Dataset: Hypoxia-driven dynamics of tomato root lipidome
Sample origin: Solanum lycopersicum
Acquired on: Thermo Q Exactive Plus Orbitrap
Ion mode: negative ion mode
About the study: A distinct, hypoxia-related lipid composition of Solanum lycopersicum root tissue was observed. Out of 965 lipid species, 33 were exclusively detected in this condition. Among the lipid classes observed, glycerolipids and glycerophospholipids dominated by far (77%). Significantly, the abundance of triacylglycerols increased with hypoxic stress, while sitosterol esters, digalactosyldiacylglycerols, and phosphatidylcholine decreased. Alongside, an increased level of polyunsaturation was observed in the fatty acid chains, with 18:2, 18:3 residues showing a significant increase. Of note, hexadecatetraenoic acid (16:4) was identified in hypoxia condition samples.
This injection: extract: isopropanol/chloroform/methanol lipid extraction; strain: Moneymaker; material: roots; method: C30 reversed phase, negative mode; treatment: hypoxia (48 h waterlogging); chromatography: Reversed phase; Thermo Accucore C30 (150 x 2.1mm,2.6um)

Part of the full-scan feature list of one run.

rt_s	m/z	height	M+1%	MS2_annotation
9	100.9321	3.2e6	-
11	197.8072	8.3e5	-
11	187.0968	7.8e5	8
11	195.8101	6.6e5	-
14	116.9196	1.6e6	-
20	113.9249	6.5e5	-
25	100.9321	2.5e6	-
31	116.9197	1.1e6	-
34	100.9322	2.4e6	-
41	100.9321	2.4e6	-
50	134.8934	5.0e6	-
50	100.9322	3.0e6	-
50	116.9196	1.7e6	-
50	136.8904	1.5e6	-
50	179.8914	8.0e5	-
51	319.0283	1.4e6	7
51	332.9922	7.8e5	14
53	279.0722	6.4e7	11
53	112.9842	4.2e7	2
53	269.0435	4.0e7	9
53	158.9744	2.0e7	3
53	241.0119	1.4e7	8
53	251.0408	1.4e7	9
53	219.0142	1.2e7	7
53	233.0664	9.0e6	9
53	208.9853	3.9e6	-
53	102.9554	3.5e6	-
53	180.9722	3.5e6	-
53	129.0181	3.5e6	5
53	159.9746	2.3e6	10
53	355.1035	2.3e6	19
53	173.0082	2.2e6	7
53	248.9604	1.6e6	-
53	129.0544	1.6e6	6
53	312.1243	1.5e6	-
53	104.9524	1.5e6	-
53	210.9824	1.2e6	8
53	205.0348	1.2e6	10
53	491.1407	1.2e6	20	Gaultherin, C19H26O12 [M+HCOO]-
53	131.0336	1.0e6	-
53	156.9800	1.0e6	-
53	281.0456	9.9e5	23
53	393.0497	9.8e5	-
53	328.1191	9.5e5	17	N-trans-Feruloyloctopamine, C18H19NO5 [M-H]-
53	345.0748	9.0e5	18
53	238.9314	9.0e5	-
53	170.9433	8.8e5	-
53	111.0074	8.0e5	-
53	264.9346	7.7e5	-
53	358.1299	7.5e5	24	C19H20NO6-
53	196.9463	7.4e5	-
53	348.1009	7.2e5	14
53	142.9974	6.5e5	-
53	118.9294	6.4e5	-
53	268.0595	6.4e5	-
54	342.0878	3.4e6	12	C12H16N5O5S-
54	332.0592	2.2e6	13
54	196.0245	1.1e6	-
59	128.9583	6.1e6	3
59	137.0232	5.4e6	8
59	151.0390	2.2e6	9
59	173.0810	1.2e6	10
59	249.0615	8.4e5	15
59	278.0883	8.0e5	-
61	121.0282	3.8e7	7
61	315.1274	1.9e7	16
61	145.0859	2.1e6	7
61	185.0811	2.1e6	9
61	242.1760	1.7e6	10
61	187.0968	1.6e6	10
61	144.0443	1.2e6	-
61	227.0710	1.2e6	-
61	211.0971	1.0e6	-
61	171.1018	9.4e5	-
61	323.1865	8.1e5	17
61	317.1606	6.9e5	19
61	201.1126	6.9e5	-
61	131.0701	6.6e5	-
61	215.1284	6.6e5	-
62	347.0597	3.4e6	14
62	221.0815	2.5e6	15
62	481.2293	2.4e6	21	C21H37O12-
62	138.0185	2.2e6	-
62	329.2335	1.5e6	21
62	327.2178	1.3e6	18
62	325.2021	1.2e6	21	C18H29O5-
62	169.0861	1.1e6	-
62	159.1016	1.0e6	-
62	241.0868	7.5e5	-
64	483.2452	1.5e6	20
64	115.0751	7.9e5	-
66	173.1174	1.1e6	12
66	253.1445	8.2e5	20	C14H21O4-
66	239.0712	8.0e5	20
67	407.1688	2.7e6	22
67	100.9321	2.2e6	-
67	193.0863	8.4e5	-
69	293.1760	5.1e7	18
69	559.3310	6.4e6	34
69	267.1602	6.2e6	16
69	339.1813	3.4e6	19
69	223.1336	2.9e6	15
69	141.0909	2.4e6	10
69	236.1052	1.6e6	-
69	309.1710	1.4e6	17
69	187.1332	1.4e6	13
69	331.1764	1.2e6	19
69	120.8999	1.2e6	-
69	221.1541	1.1e6	-
69	453.1588	1.1e6	33
69	251.1651	9.1e5	15
69	209.1177	7.9e5	-
69	588.3626	7.5e5	-
69	220.1461	6.9e5	-
70	265.1479	2.5e8	13
70	531.3030	1.1e7	-	C24H51O8S2-
70	311.2229	5.8e6	19	C18H31O4-
70	309.2073	3.3e6	18	C18H29O4-
70	239.1286	2.2e6	14
70	329.1608	1.2e6	17
70	365.0731	1.1e6	-
70	277.1843	9.6e5	-
70	297.1532	7.8e5	-
70	427.9865	6.5e5	-
70	425.9899	6.3e5	-
72	179.1069	1.2e7	13
72	116.9057	8.6e6	1
72	197.8072	7.3e6	-
72	195.8101	5.6e6	-
72	199.8043	3.7e6	-
72	120.8998	3.0e6	-
72	136.8904	1.1e6	-
72	225.1129	1.0e6	11
72	201.8014	7.7e5	-
74	134.8934	3.7e6	-
74	319.8172	1.0e6	11
74	301.1657	8.1e5	18
75	440.1926	8.5e6	23	C21H30NO9-
75	508.1798	5.1e6	24
75	394.1870	3.6e6	23
75	554.1699	1.7e6	40
75	660.3426	1.5e6	27
75	430.1636	1.3e6	21
77	120.8999	8.5e5	-
77	311.1688	6.7e5	19
78	112.9842	1.3e7	-
82	116.9195	1.4e6	-
90	174.9552	7.3e5	-
98	293.1793	3.3e7	15
98	113.9249	9.7e5	-
98	117.9350	6.5e5	-
100	145.9225	2.3e6	-
102	144.9222	1.9e7	-
102	132.9222	6.7e6	0
102	100.9321	4.7e6	-
102	117.9273	1.1e6	-
106	115.9193	2.0e7	11
107	116.9271	9.4e6	-
107	116.9195	2.4e6	-
107	142.9278	9.7e5	-
107	133.9223	7.7e5	10
107	117.9350	6.5e5	-
113	189.9203	2.3e6	-
120	303.8985	1.2e6	-
120	564.3306	8.8e5	33	LPC 18:2, C26H50NO7P [M+HCOO]-
120	199.8503	8.2e5	-
124	116.9195	1.9e6	-
124	200.8582	7.0e5	-
125	145.9300	8.9e5	-
126	100.9321	3.3e6	-
126	476.2782	1.2e6	31	LPE 18:2, C23H44NO7P [M-H]-
129	100.9321	2.9e6	-
131	100.9321	2.9e6	-
134	100.9321	3.2e6	-
134	149.9357	7.8e5	-
135	116.9271	7.7e6	-
135	113.9249	7.5e5	-
137	144.9222	1.7e7	-
144	100.9321	3.2e6	-
144	113.9249	7.7e5	-
151	100.9321	3.1e6	-
152	113.9248	7.6e5	-
157	113.9249	8.0e5	-
157	100.9321	3.0e6	-
159	100.9321	2.6e6	-
162	540.3307	1.8e6	30
162	113.9249	7.3e5	-
165	100.9322	3.2e6	-
165	113.9249	8.6e5	-
170	100.9321	3.0e6	-
170	452.2784	2.2e6	23	LPE 16:0, C21H44NO7P [M-H]-
175	100.9321	3.1e6	-
175	116.9195	1.7e6	-
175	573.3903	1.5e6	30
183	485.3378	3.0e6	23
183	116.9195	1.8e6	-
186	321.2105	1.8e6	16
186	113.9249	7.3e5	-
190	142.9278	7.8e5	-
193	212.9103	1.4e6	-
193	116.9198	1.3e6	-
193	554.3464	7.2e5	29
194	219.1750	1.3e7	16
194	265.1810	7.8e5	-	C16H25O3-
201	113.9249	6.7e5	-
203	100.9322	3.0e6	-
203	116.9195	1.6e6	-
208	116.9195	1.4e6	-
219	113.9249	6.6e5	-
220	100.9321	2.9e6	-
224	116.9195	1.7e6	-
228	422.1404	2.1e6	28
228	158.9744	1.5e7	3
228	159.9746	1.7e6	9
228	377.1426	1.2e6	19
228	156.9800	8.1e5	-
232	271.2280	1.2e6	19
238	116.9195	1.6e6	-
238	113.9249	7.3e5	-
241	100.9321	2.9e6	-
241	142.9278	7.9e5	-
245	113.9249	6.6e5	-
246	134.8934	7.8e5	-
251	100.9321	2.6e6	-
251	116.9195	1.6e6	-
251	113.9249	7.2e5	-
262	100.9321	2.7e6	-
262	116.9195	1.6e6	-
262	113.9249	6.9e5	-
276	100.9321	3.0e6	-
277	116.9195	1.6e6	-
282	100.9321	3.1e6	-
282	117.9350	6.6e5	-
292	258.9007	1.8e6	-
292	116.9195	1.8e6	-
297	158.9744	3.3e7	3
297	379.1582	5.1e6	26
297	159.9746	3.9e6	10
297	100.9321	3.7e6	-
297	156.9800	1.7e6	3
297	279.2329	8.9e5	18
297	113.9249	7.9e5	-
297	424.1560	2.9e6	28
297	116.9195	1.9e6	7
297	117.9350	7.1e5	-
297	133.9223	6.4e5	-
304	113.9249	6.8e5	-
311	116.9195	1.6e6	-
311	189.9203	1.5e6	-
315	100.9322	2.2e6	-
323	100.9322	2.5e6	-
323	116.9196	1.5e6	-
327	100.9322	2.5e6	-
327	116.9195	1.3e6	-
332	100.9322	2.3e6	-
332	116.9196	1.5e6	-
338	100.9321	2.5e6	-
341	100.9321	2.5e6	-
341	116.9196	1.6e6	-
342	303.8985	6.8e5	-
346	100.9322	2.6e6	-
360	100.9321	2.2e6	-
362	116.9195	1.2e6	-
364	100.9321	2.6e6	-
366	400.1558	2.3e6	27
366	116.9195	1.9e6	-
366	113.9249	8.0e5	-
368	158.9744	3.6e7	3
368	355.1583	5.2e6	21
368	159.9746	4.2e6	10
368	100.9321	3.5e6	-
369	156.9800	1.8e6	3
369	117.9349	8.4e5	-
375	100.9321	2.9e6	-
377	117.9350	6.5e5	-
378	100.9321	2.5e6	-
385	426.1717	1.4e6	29
385	381.1739	1.1e6	25
391	100.9321	2.3e6	-
391	116.9195	1.4e6	-
395	117.9349	6.3e5	-
397	144.9222	1.3e7	-
397	100.9321	2.7e6	-
397	116.9195	1.4e6	-
397	142.9278	6.4e5	3
403	100.9321	2.4e6	-
406	116.9195	1.3e6	-
411	116.9195	1.2e6	-
417	414.1716	7.8e5	26
417	369.1738	7.6e5	21
418	156.9800	7.9e5	4
418	100.9321	2.3e6	-
420	116.9195	1.3e6	-
421	100.9321	2.3e6	-
430	116.9195	1.3e6	-
435	100.9321	2.1e6	-
440	100.9321	2.6e6	-
452	144.9222	1.3e7	-
452	117.9349	7.6e5	-
453	100.9321	2.8e6	-
453	116.9195	1.5e6	-
453	142.9278	6.4e5	-
453	113.9248	6.3e5	-
466	100.9321	2.4e6	-
477	100.9321	2.2e6	-
479	144.9222	1.0e7	-
489	100.9321	2.3e6	-
492	226.9780	7.5e5	-
496	100.9321	2.7e6	-
496	117.9272	6.8e5	-
496	112.9842	2.0e7	-
497	159.9745	1.8e6	-
497	156.9799	7.8e5	4
497	134.8933	6.6e5	-
516	100.9321	1.9e6	-
523	536.3719	3.5e6	30
525	736.4924	6.5e5	49	C41H72NO8P [M-H]-
527	409.3111	2.0e6	32
529	100.9321	2.4e6	-
532	113.9248	7.3e5	-
532	100.9321	2.9e6	-
534	116.9195	1.9e6	6
535	144.9222	1.5e7	-
535	116.9271	7.5e6	-
535	100.9321	3.5e6	-
535	258.9006	2.1e6	-
535	145.9224	1.7e6	10
535	212.9102	1.5e6	-
535	117.9349	1.0e6	-
535	117.9272	8.8e5	9
535	113.9248	7.6e5	-
535	142.9278	7.5e5	-
535	200.8581	7.3e5	-
535	134.8933	6.8e5	-
535	133.9223	6.3e5	10
536	226.9780	8.6e5	4
546	100.9321	1.6e6	-
556	112.9841	2.0e7	2
570	822.5290	3.5e6	49	PC 36:6, C44H76NO8P [M+HCOO]-
575	981.5789	4.6e6	57
576	855.5025	2.1e7	48	PI 36:5, C45H77O13P [M-H]-
578	608.3932	2.5e6	29
578	116.9194	2.3e6	-
580	550.3876	2.4e7	31
580	117.9272	1.3e6	-
581	738.5079	5.0e7	45
581	144.9222	1.6e7	1
581	116.9271	1.2e7	-
581	258.9006	2.0e6	-
581	829.4873	1.5e6	55	PI 34:4, C43H75O13P [M-H]-
581	149.9356	1.2e6	-
581	595.3979	1.1e6	25
581	134.8933	1.1e6	-
581	222.8776	8.8e5	-
581	789.5156	8.5e5	44
581	200.8581	7.4e5	-
581	101.9322	6.5e5	8
583	621.4369	4.0e7	40
583	158.9743	3.8e7	3
583	115.9193	2.3e7	-
583	355.3217	1.0e7	24
583	132.9221	1.0e7	-
583	100.9321	5.7e6	-
583	159.9745	4.3e6	9
583	193.9259	4.3e6	3
583	116.9195	2.7e6	8
583	192.9280	2.6e6	2
583	156.9799	2.1e6	3
583	145.9224	1.9e6	9
583	117.9349	1.8e6	-
583	931.7607	1.7e6	61
583	261.9140	1.4e6	5
583	133.9223	1.1e6	9
583	113.9248	1.1e6	-
583	691.4339	1.1e6	45	PA 36:6, C39H65O8P [M-H]-
583	342.8548	1.1e6	-
583	341.8571	1.0e6	-
583	611.4084	7.6e5	37
583	142.9277	7.5e5	-
583	780.4816	7.1e5	40	PS 36:5, C42H72NO10P [M-H]-
583	117.9177	7.0e5	-
584	734.4766	9.9e6	45	PE 36:6, C41H70NO8P [M-H]-
584	728.5320	1.1e6	41
586	806.4957	6.7e5	42
586	742.5475	6.6e5	43
588	817.4872	5.7e6	43	PI 33:3, C42H75O13P [M-H]-
588	767.4867	3.9e6	45	PG 36:5, C42H73O10P [M-H]-
588	618.4771	1.9e6	34
588	712.4923	1.5e6	45	C39H71NO8P-
588	729.4711	8.0e5	37
588	843.5029	7.8e5	49	PI 35:4, C44H77O13P [M-H]-
588	764.4873	7.7e5	52
589	212.9102	1.3e6	-
605	100.9321	1.7e6	-
609	100.9321	1.8e6	-
614	112.9841	2.1e7	-
614	100.9321	1.8e6	-
632	824.5446	1.1e7	51	PC 36:5, C44H78NO8P [M+HCOO]-
637	819.5276	2.2e6	52
637	831.5027	4.8e6	50	PI 34:3, C43H77O13P [M-H]-
